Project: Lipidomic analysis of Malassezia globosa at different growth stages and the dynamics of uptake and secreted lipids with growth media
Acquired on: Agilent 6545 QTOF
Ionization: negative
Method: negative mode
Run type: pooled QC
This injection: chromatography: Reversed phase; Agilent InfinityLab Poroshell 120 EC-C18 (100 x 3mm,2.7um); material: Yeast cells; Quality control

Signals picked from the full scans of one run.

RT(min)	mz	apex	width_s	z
1.27	293.178	7.9e3	4	1
1.27	912.586	7.4e3	3	1
1.27	311.170	6.5e3	5	-
1.27	504.298	3.3e3	4	1
1.28	884.592	2.1e5	2	1
1.28	574.202	3.7e3	3	1
1.28	539.299	4.5e4	3	1
1.28	512.280	1.4e4	3	1
1.29	476.305	4.1e5	3	1
1.29	953.614	2.2e5	2	1
1.29	925.618	4.3e3	3	1
1.29	592.310	4.2e3	3	1
1.29	502.300	4.1e3	3	1
1.29	520.310	5.7e3	2	-
1.29	816.513	4.8e3	2	1
1.29	975.595	4.3e3	2	1
1.29	430.298	4.0e3	3	-
1.30	590.298	8.4e3	3	1
1.30	802.495	6.3e3	3	1
1.30	788.480	4.6e3	3	1
1.34	476.338	4.0e3	4	-
1.35	490.319	1.1e4	3	1
1.37	476.317	9.9e3	3	1
1.37	520.328	3.9e3	4	1
1.38	432.314	3.0e5	3	1
1.38	865.633	3.9e4	2	1
1.38	546.307	7.5e3	3	1
1.38	496.312	3.9e3	4	-
1.39	495.309	1.2e4	4	-
1.40	435.277	1.2e4	4	1
1.40	437.292	7.2e3	4	1
1.40	492.334	6.3e3	3	1
1.40	479.340	4.6e3	3	1
1.41	391.287	4.3e4	3	1
1.41	476.303	3.6e3	2	-
1.42	459.204	6.2e3	3	1
1.42	463.272	1.1e4	3	1
1.42	215.166	7.1e3	2	1
1.45	136.863	4.5e3	163	-
1.47	509.277	6.2e3	3	1
1.47	436.308	3.8e3	3	1
1.48	249.150	4.8e3	3	1
1.54	333.208	3.5e3	3	1
1.54	134.037	3.4e3	4	-
1.54	265.149	3.3e5	3	1
1.54	701.433	1.0e5	3	1
1.54	758.491	2.7e4	2	1
1.54	745.440	3.6e3	2	1
1.55	435.279	4.8e5	4	1
1.55	871.560	2.9e5	2	1
1.55	481.282	1.1e5	3	1
1.55	277.145	4.9e4	3	1
1.55	492.335	4.7e4	3	1
1.55	713.429	1.8e4	3	1
1.55	928.616	1.5e4	2	1
1.55	479.284	8.7e3	4	1
1.55	897.556	6.2e3	3	1
1.55	1186.151	4.8e3	3	1
1.55	499.276	3.6e3	4	-
1.55	747.452	3.4e3	3	1
1.55	471.253	2.0e4	4	1
1.55	893.540	9.5e3	3	1
1.55	325.185	7.6e3	4	1
1.55	297.154	6.4e3	3	1
1.55	311.170	5.6e3	4	1
1.55	733.438	3.7e3	3	1
1.56	549.271	6.2e3	4	1
1.56	313.240	5.1e3	4	1
1.56	498.272	1.3e4	4	-
1.56	339.201	4.4e3	4	1
1.56	293.179	3.5e3	3	-
1.64	248.972	3.7e3	29	-
1.66	449.329	3.5e3	3	1
1.72	123.902	3.7e3	27	-
1.74	508.330	4.5e3	3	1
1.76	389.271	1.9e4	4	1
1.79	451.308	8.4e3	4	1
1.80	132.868	1.1e4	230	-
1.87	437.293	1.6e5	3	1
1.87	391.287	7.6e4	3	1
1.87	783.579	2.1e4	2	1
1.87	325.185	3.9e3	4	1
1.88	435.294	4.2e3	3	1
1.90	465.287	8.6e3	3	1
1.90	419.282	7.0e3	3	1
2.01	309.175	3.5e4	2	1
2.01	312.173	8.5e3	5	-
2.01	703.464	8.4e3	5	1
2.01	313.239	8.0e3	3	1
2.01	479.301	3.6e3	6	-
2.02	326.189	7.8e3	5	-
2.02	297.154	6.5e3	4	-
2.02	340.204	5.5e3	5	-
2.02	434.298	4.6e3	6	-
2.03	391.292	5.0e5	6	-
2.03	430.264	5.6e3	4	1
2.03	579.299	5.3e3	3	-
2.03	718.483	4.2e3	4	1
2.03	507.295	3.7e3	4	1
2.03	783.585	5.0e5	4	-
